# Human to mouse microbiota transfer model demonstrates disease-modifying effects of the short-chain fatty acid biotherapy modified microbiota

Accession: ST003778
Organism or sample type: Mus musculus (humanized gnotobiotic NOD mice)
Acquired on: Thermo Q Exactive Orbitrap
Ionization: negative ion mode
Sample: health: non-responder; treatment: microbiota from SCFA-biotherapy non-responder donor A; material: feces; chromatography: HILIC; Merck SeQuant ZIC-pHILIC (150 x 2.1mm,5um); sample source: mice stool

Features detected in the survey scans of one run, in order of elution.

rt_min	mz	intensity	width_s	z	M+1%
12.87	110.0246	2.6e5	31	-	-
12.89	217.0464	1.7e6	16	-	-
12.89	162.0771	8.6e5	15	-	-
12.89	154.0145	7.2e5	27	-	-
12.89	345.1665	3.2e5	26	-	-
12.89	255.0624	2.8e5	15	-	-
12.89	350.1096	2.2e5	25	-	-
12.91	284.0754	1.2e6	39	-	-
12.91	284.0446	9.9e5	19	-	-
12.91	294.9034	6.8e5	70	-	-
12.91	126.9050	5.6e5	20	-	-
12.91	258.1823	2.8e5	23	-	-
12.92	231.0986	1.0e6	31	-	-
12.92	334.8961	3.8e5	29	-	-
12.92	400.8673	2.2e5	24	-	-
12.94	326.0998	2.5e6	17	1	15
12.94	288.1219	1.2e6	39	1	10
12.95	239.0768	6.1e5	33	-	-
12.95	348.0810	5.0e5	16	-	-
12.95	221.0458	3.3e5	18	-	-
12.97	185.0125	3.4e5	14	-	-
12.97	183.0277	2.7e5	14	-	-
12.97	342.1180	2.4e5	19	-	-
12.98	220.1190	1.3e6	12	-	-
12.98	158.1186	9.4e5	13	-	-
12.98	307.0970	5.1e5	22	-	-
12.98	167.9971	2.5e5	12	-	-
12.98	99.0450	2.5e5	15	-	-
12.98	283.0458	2.4e5	32	-	-
13.00	152.9958	1.2e6	15	-	-
13.00	167.0210	1.2e6	14	-	-
13.00	229.0830	4.6e5	88	-	-
13.01	202.0487	2.2e6	17	-	-
13.01	239.0563	1.2e6	21	-	-
13.01	190.0938	8.7e5	17	-	-
13.01	197.0455	7.5e5	50	-	-
13.01	242.0411	6.9e5	16	-	-
13.01	289.0696	4.0e5	20	-	-
13.01	318.1099	3.9e5	19	-	-
13.01	328.1334	3.5e5	19	-	-
13.01	201.0881	3.3e5	30	-	-
13.01	468.1721	2.8e5	50	-	-
13.01	368.0990	2.7e5	22	-	-
13.01	419.1429	2.3e5	17	-	-
13.03	113.0356	8.2e5	16	-	-
13.03	132.0665	4.4e5	15	-	-
13.03	187.0225	3.3e5	27	-	-
13.03	740.4938	2.3e5	106	-	-
13.03	282.1097	2.3e5	63	-	-
13.03	165.0292	2.2e5	15	-	-
13.04	321.0491	2.0e6	15	1	15
13.04	253.0930	1.0e6	22	-	-
13.04	362.1833	9.1e5	17	1	26
13.04	330.1316	5.5e5	57	-	-
13.06	145.0617	5.4e5	25	-	-
13.06	161.0566	3.5e5	57	-	-
13.06	343.0313	3.5e5	15	-	-
13.06	213.0075	2.2e5	32	-	-
13.07	181.0702	1.3e6	17	-	-
13.07	144.0665	6.8e5	24	-	-
13.07	165.0551	5.0e5	34	-	-
13.07	202.0832	4.6e5	26	-	-
13.07	232.0934	3.2e5	61	-	-
13.07	308.0127	2.8e5	15	-	-
13.07	288.0820	2.8e5	16	-	-
13.07	361.0728	2.3e5	39	-	-
13.07	312.9143	2.2e5	65	-	-
13.09	258.1088	1.3e6	18	-	-
13.09	204.0513	5.7e5	21	-	-
13.09	230.1144	3.0e5	23	-	-
13.09	327.1561	2.5e5	18	-	-
13.09	280.0913	2.3e5	14	-	-
13.10	450.1249	3.2e5	38	-	-
13.10	223.0225	2.2e5	15	-	-
13.12	318.0674	3.1e5	24	-	-
13.13	296.0872	8.7e5	26	-	-
13.13	279.1349	2.2e5	12	-	-
13.15	201.0401	1.5e6	19	-	-
13.15	295.1037	1.1e6	38	-	-
13.15	182.9968	6.1e5	19	-	-
13.15	345.1082	3.2e5	24	-	-
13.15	210.0438	2.7e5	17	-	-
13.15	344.0981	2.5e5	52	-	-
13.15	140.9656	2.3e5	88	-	-
13.16	173.0931	1.4e6	18	1	8
13.16	164.0389	1.0e6	18	-	-
13.16	180.9812	7.8e5	16	-	-
13.16	340.1139	3.7e5	43	-	-
13.16	226.0718	3.1e5	91	-	-
13.18	389.0756	2.5e6	19	1	15
13.18	428.1424	1.4e6	38	-	-
13.18	403.1031	6.7e5	18	-	-
13.18	207.0509	5.8e5	64	-	-
13.18	300.0716	3.9e5	55	-	-
13.18	411.0576	3.4e5	15	-	-
13.18	274.0929	2.9e5	59	-	-
13.18	283.0794	2.3e5	18	-	-
13.19	279.0725	3.5e5	59	-	-
13.19	228.0988	2.6e5	26	-	-
13.19	195.0760	2.3e5	20	-	-
13.19	377.1104	2.3e5	15	-	-
13.21	222.9149	3.9e5	76	-	-
13.21	355.1632	2.3e5	18	-	-
13.22	272.1729	4.7e5	17	-	-
13.22	713.4730	4.5e5	84	-	-
13.22	256.0596	4.5e5	16	-	-
13.22	234.0616	3.8e5	25	-	-
13.24	209.0455	6.5e5	23	-	-
13.24	89.0240	3.6e5	6	-	-
13.24	386.1297	2.6e5	20	-	-
13.24	165.0262	2.3e5	16	-	-
13.25	244.0458	3.8e5	15	-	-
13.25	306.0910	3.4e5	27	-	-
13.25	390.1787	2.3e5	24	-	-
13.27	94.9805	1.9e6	22	-	-
13.27	285.1093	5.9e5	28	-	-
13.27	167.0447	5.3e5	37	-	-
13.27	359.0751	4.2e5	40	-	-
13.27	452.1411	2.7e5	118	-	-
13.27	352.1253	2.3e5	18	-	-
13.27	331.0815	2.2e5	43	-	-
13.27	201.1245	2.2e5	17	-	-
13.28	202.0721	1.4e6	50	-	-
13.28	429.1460	3.3e5	35	-	-
13.30	318.1307	1.6e6	41	1	15
13.30	174.0771	1.0e6	18	-	-
13.30	299.1364	5.9e5	19	-	-
13.30	324.1017	5.4e5	54	-	-
13.30	327.1177	2.6e5	27	-	-
13.30	489.1461	2.5e5	26	-	-
13.30	267.0967	2.3e5	48	-	-
13.32	256.0941	6.8e5	25	-	-
13.32	115.0036	5.5e5	25	-	-
13.32	221.0126	5.2e5	15	-	-
13.32	335.1231	4.7e5	17	-	-
13.32	289.0922	3.6e5	46	-	-
13.32	170.9969	3.0e5	15	-	-
13.33	244.1666	1.0e6	17	-	-
13.33	593.1498	5.1e5	20	-	-
13.33	279.0963	4.4e5	43	-	-
13.33	399.1524	3.5e5	30	-	-
13.35	321.0820	6.4e5	22	-	-
13.36	330.0806	5.6e5	24	-	-
13.38	189.0769	5.1e5	29	-	-
13.38	87.0087	2.6e5	8	-	-
13.38	401.1673	2.6e5	13	-	-
13.39	137.9867	5.7e5	13	-	-
13.39	313.0959	2.9e5	10	-	-
13.39	165.0260	2.9e5	8	-	-
13.39	378.1667	2.7e5	22	-	-
13.41	191.0562	1.4e6	30	-	-
13.41	225.0602	3.3e5	39	-	-
13.41	324.1311	2.6e5	40	-	-
13.42	257.1142	2.4e6	45	1	8
13.42	156.9431	9.3e5	153	-	-
13.42	207.0299	3.8e5	16	-	-
13.42	366.0458	3.3e5	27	-	-
13.44	264.0546	3.5e5	28	-	-
13.45	364.0492	5.9e5	26	-	-
13.45	87.0086	2.8e5	5	-	-
13.47	224.0564	2.4e6	44	-	-
13.47	334.0777	2.1e6	33	1	16
13.47	238.0723	1.6e6	16	-	-
13.47	440.2551	1.2e6	48	1	33
13.47	427.1286	8.0e5	22	-	-
13.47	235.0460	4.3e5	24	-	-
13.47	194.0823	3.4e5	14	-	-
13.47	234.0442	2.5e5	15	-	-
13.48	418.1468	9.4e5	34	-	-
13.48	250.0385	2.8e5	24	-	-
13.50	345.1417	2.8e5	44	-	-
13.50	373.2086	2.4e5	14	-	-
13.51	302.1078	3.3e5	21	-	-
13.51	368.0448	2.5e5	24	-	-
13.53	163.0248	8.5e5	19	-	-
13.53	333.0286	4.3e5	33	-	-
13.53	159.0662	3.8e5	25	-	-
13.53	205.0830	3.6e5	21	-	-
13.53	274.0564	3.5e5	26	-	-
13.53	87.0088	3.1e5	11	-	-
13.53	224.0221	2.8e5	21	-	-
13.54	221.0667	2.4e6	71	1	9
13.54	187.0611	1.1e6	41	-	-
13.54	355.1499	5.7e5	19	-	-
13.54	297.1068	4.6e5	20	-	-
13.54	375.1398	3.3e5	23	-	-
13.54	162.0772	2.5e5	34	-	-
13.54	236.0578	2.3e5	38	-	-
13.54	329.1470	2.2e5	21	-	-
13.56	226.0834	9.5e5	17	-	-
13.56	356.1573	3.3e5	17	-	-
13.57	284.1252	2.4e6	23	1	14
13.57	362.1330	6.9e5	17	-	-
13.57	195.0080	5.2e5	13	-	-
13.57	217.0177	3.4e5	20	-	-
13.57	306.1071	2.7e5	17	-	-
13.57	431.1658	2.5e5	19	-	-
13.57	351.0390	2.3e5	18	-	-
13.59	241.1306	7.5e5	19	-	-
13.59	273.1455	5.5e5	16	-	-
13.59	362.1832	4.2e5	18	-	-
13.60	302.1358	2.5e6	17	1	15
13.60	243.0623	8.0e5	16	-	-
13.60	191.0672	3.8e5	33	-	-
13.60	414.1408	2.5e5	15	-	-
13.60	364.1701	2.5e5	17	-	-
13.62	102.0560	7.9e5	18	-	-
13.62	264.1089	5.7e5	27	-	-
13.62	377.1207	4.8e5	23	-	-
13.62	271.0819	4.6e5	57	-	-
13.62	324.1178	2.9e5	9	-	-
13.62	358.2096	2.3e5	19	-	-
13.64	359.1934	4.0e5	15	-	-
13.65	363.1669	1.2e6	17	-	-
13.65	252.0626	5.5e5	33	-	-
13.67	238.0834	3.5e5	17	-	-
13.67	264.0723	3.2e5	22	-	-
13.68	301.1045	2.0e6	27	-	-
13.70	166.0621	1.4e6	19	1	9
13.70	188.0442	6.6e5	17	-	-
13.70	281.1255	6.0e5	18	-	-
13.70	89.0241	3.7e5	35	-	-
13.70	267.0509	3.1e5	39	-	-
13.71	182.9968	2.5e6	16	1	5
13.71	212.0565	1.3e6	39	-	-
13.71	303.0611	1.3e6	24	1	21
13.71	272.0891	1.2e6	31	-	-
13.71	160.0615	5.7e5	40	-	-
13.73	122.0723	2.2e6	19	1	7
13.74	253.1193	3.8e5	23	-	-
13.74	154.0184	3.1e5	17	-	-
13.76	286.1054	9.7e5	35	-	-
13.76	346.0557	3.5e5	17	-	-
13.76	219.0874	3.3e5	39	-	-
13.76	135.0452	3.2e5	26	-	-
13.76	456.1736	2.6e5	21	-	-
13.77	296.0765	5.4e5	25	-	-
13.77	197.0125	4.3e5	18	-	-
13.77	390.1524	2.5e5	38	-	-
13.79	409.1349	5.9e5	28	1	23
13.79	148.0615	3.2e5	20	-	-
13.79	335.0561	2.3e5	19	-	-
13.82	191.0197	9.3e5	23	-	-
13.82	94.0295	4.2e5	42	-	-
13.82	206.0382	2.4e5	24	-	-
13.83	225.0403	3.0e5	23	-	-
13.85	239.1149	6.7e5	14	-	-
13.85	373.1615	3.3e5	22	-	-
13.87	152.0353	4.2e5	26	-	-
13.87	222.0781	2.7e5	37	-	-
13.87	176.0443	2.4e5	16	-	-
13.88	190.0720	5.0e5	16	-	-
13.88	206.0668	3.4e5	20	-	-
13.90	206.9969	3.3e5	33	-	-
13.90	414.1252	2.3e5	17	-	-
13.91	270.1095	1.5e6	18	1	16
13.91	280.1043	1.1e6	26	1	12
13.91	274.0807	2.5e5	17	-	-
13.91	292.0904	2.4e5	16	-	-
13.93	304.1035	1.0e6	82	-	-
13.94	415.1835	1.1e6	24	1	26
13.94	353.1474	3.3e5	17	-	-
13.94	242.1147	2.9e5	17	-	-
13.96	343.1257	3.0e5	46	-	-
13.99	224.0677	4.5e5	17	-	-
13.99	248.1138	3.1e5	19	-	-
13.99	373.0929	2.3e5	23	-	-
14.00	258.0615	2.4e6	30	1	10
14.00	181.0717	8.3e5	21	-	-
14.00	371.1577	5.4e5	27	1	20
14.00	196.0617	4.7e5	37	-	-
14.00	342.1411	2.7e5	24	-	-
14.00	230.0129	2.4e5	22	-	-
14.02	222.0983	8.1e5	26	-	-
14.02	341.1347	4.3e5	27	-	-
14.05	414.1989	9.4e5	17	-	-
14.05	210.0775	3.1e5	33	-	-
14.08	375.1537	2.8e5	19	-	-
14.08	126.5298	2.6e5	25	-	-
14.10	176.0564	9.0e5	26	-	-
14.10	333.0285	8.5e5	20	1	14
14.10	343.1506	4.2e5	22	-	-
14.10	285.0285	3.5e5	17	-	-
14.13	146.0610	7.3e5	18	-	-
14.13	190.0510	7.1e5	21	-	-
14.13	404.1315	5.4e5	29	-	-
14.13	308.1615	2.4e5	19	-	-
14.14	245.0667	9.7e5	50	-	-
14.14	231.0512	6.8e5	50	-	-
14.16	157.0142	4.8e5	38	-	-
14.16	202.0834	3.3e5	17	-	-
14.16	467.1410	3.2e5	53	-	-
14.17	248.0774	6.5e5	65	-	-
14.17	295.1295	3.0e5	16	-	-
14.17	313.0566	3.0e5	30	-	-
14.17	187.0724	2.6e5	47	-	-
14.17	469.1950	2.5e5	17	-	-
14.19	261.1093	7.8e5	25	-	-
14.19	262.0390	6.2e5	38	-	-
14.19	202.0357	5.2e5	34	-	-
14.19	170.0457	3.4e5	24	-	-
14.19	485.1506	2.6e5	74	-	-
14.22	281.1256	1.5e6	17	1	13
14.22	288.1206	1.3e6	17	1	16
14.22	294.0833	1.1e6	32	-	-
14.22	311.1226	4.7e5	15	-	-
14.22	158.0458	3.5e5	24	-	-
14.22	335.1461	2.2e5	17	-	-
14.23	231.0985	9.0e5	46	-	-
14.23	237.0615	7.2e5	97	-	-
14.23	174.0771	4.6e5	34	-	-
14.23	325.1151	4.6e5	29	-	-
14.23	424.1834	2.2e5	16	-	-
14.23	281.0335	2.2e5	22	-	-
14.25	319.1149	6.3e5	21	-	-
14.25	203.0563	4.7e5	82	-	-
14.26	207.9921	8.0e5	16	-	-
14.28	269.1141	6.3e5	19	-	-
14.28	320.0444	4.8e5	22	-	-
14.28	245.0433	4.2e5	16	-	-
14.29	293.0996	8.5e5	22	-	-
14.29	295.0930	8.4e5	21	-	-
14.29	489.3027	5.9e5	28	-	-
14.29	275.0542	4.0e5	17	-	-
14.29	167.0349	2.4e5	48	-	-
14.29	314.0873	2.3e5	44	-	-
14.31	197.0321	2.8e5	25	-	-
14.31	377.1683	2.3e5	17	-	-
14.32	428.1675	2.2e5	25	-	-
14.34	487.3054	1.6e6	121	1	27
14.34	237.1244	4.6e5	16	-	-
14.34	171.0299	3.0e5	46	-	-
14.36	96.9697	1.9e6	18	-	-
14.36	274.1292	1.3e6	19	-	-
14.36	98.9668	7.3e5	18	-	-
14.36	392.1939	4.8e5	16	1	27
14.36	131.0461	3.1e5	20	-	-
14.36	198.0244	2.3e5	23	-	-
14.37	329.1045	4.1e5	25	-	-
14.37	382.1978	3.8e5	17	-	-
14.39	250.0933	1.3e6	55	1	11
14.39	471.1846	3.3e5	24	-	-
14.40	306.0837	2.6e5	26	-	-
14.42	332.1462	5.0e5	22	-	-
14.42	328.0886	4.5e5	19	-	-
14.42	201.1244	3.0e5	18	-	-
14.43	237.0075	3.3e5	20	-	-
14.43	417.1995	2.5e5	13	-	-
14.43	464.2154	2.5e5	14	-	-
14.43	250.0389	2.5e5	33	-	-
14.45	222.0441	1.0e6	43	-	-
14.45	225.0500	2.4e5	27	-	-
14.45	299.0781	2.3e5	59	-	-
14.45	314.0553	2.3e5	33	-	-
14.45	321.1309	2.2e5	15	-	-
14.45	254.0783	2.2e5	16	-	-
14.46	341.1091	1.7e6	44	1	14
14.46	356.1460	9.4e5	19	-	-
14.46	261.0613	3.9e5	60	-	-
14.46	427.1829	2.3e5	22	-	-
14.48	230.0669	1.5e6	56	-	-
14.48	216.0511	8.8e5	37	-	-
14.48	123.0613	5.2e5	16	-	-
14.48	145.0505	4.6e5	58	-	-
14.48	374.1560	3.3e5	23	-	-
14.48	256.0824	2.7e5	25	-	-
14.48	310.1143	2.3e5	15	-	-
14.49	118.0509	2.3e6	19	1	5
14.49	173.0455	1.1e6	38	-	-
14.49	256.0939	6.9e5	25	1	19
14.49	260.0772	6.3e5	47	-	-
14.51	315.0724	5.9e5	16	-	-
14.51	267.0294	5.3e5	20	-	-
14.51	430.1579	4.9e5	19	-	-
14.51	238.0387	3.9e5	21	-	-
14.51	449.1291	3.3e5	34	-	-
14.51	163.0733	3.0e5	16	-	-
14.51	311.0991	2.8e5	32	-	-
14.52	206.0571	1.2e6	37	-	-
14.52	404.1791	5.2e5	16	-	-
14.52	414.1625	3.2e5	27	-	-
14.52	298.1149	2.4e5	14	-	-
14.54	255.0507	7.5e5	33	-	-
14.54	286.1060	4.5e5	21	-	-
14.54	249.0973	4.4e5	36	-	-
14.54	187.0248	3.5e5	23	-	-
14.55	165.0192	1.5e6	25	1	11
14.55	466.1194	7.5e5	21	-	-
14.55	415.1730	6.4e5	25	1	31
14.55	176.0442	2.7e5	12	-	-
14.55	194.0386	2.2e5	26	-	-
14.57	239.0772	6.9e5	36	-	-
14.57	121.0294	4.8e5	31	-	-
14.57	227.0230	4.7e5	20	-	-
14.57	226.0832	4.4e5	15	-	-
14.57	340.1499	4.3e5	15	-	-
14.57	215.1147	3.6e5	15	-	-
14.57	334.1256	2.3e5	44	-	-
14.58	367.1052	3.5e5	18	-	-
14.58	483.1347	2.7e5	20	-	-
